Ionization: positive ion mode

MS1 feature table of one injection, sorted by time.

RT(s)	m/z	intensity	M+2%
245	641.368	4.2e4	-
245	795.475	3.3e4	-
245	524.503	3.2e4	-
245	798.465	3.0e4	-
245	788.984	2.9e4	-
245	644.170	2.5e4	-
245	530.649	2.4e4	-
245	636.563	2.4e4	-
245	636.366	2.3e4	-
245	527.147	2.3e4	-
245	640.767	2.2e4	-
245	531.158	1.9e4	-
246	644.793	6.0e4	-
246	533.658	5.2e4	-
246	539.515	5.0e4	-
246	641.182	4.8e4	-
246	624.582	4.6e4	-
246	636.993	4.4e4	-
246	640.969	4.4e4	56
246	544.824	3.4e4	-
246	624.781	3.0e4	-
246	641.570	2.9e4	-
246	645.370	2.8e4	-
246	554.320	2.5e4	-
246	652.976	2.4e4	-
246	650.375	2.4e4	-
246	649.572	2.4e4	-
246	798.717	2.3e4	-
246	643.807	6.3e4	-
246	653.397	6.3e4	-
246	644.596	6.2e4	-
246	658.204	5.5e4	-
246	636.794	4.9e4	-
246	542.675	4.6e4	-
246	538.158	4.3e4	-
246	546.842	4.1e4	-
246	633.384	4.0e4	-
246	657.405	3.7e4	-
246	541.657	3.7e4	-
246	540.810	3.2e4	-
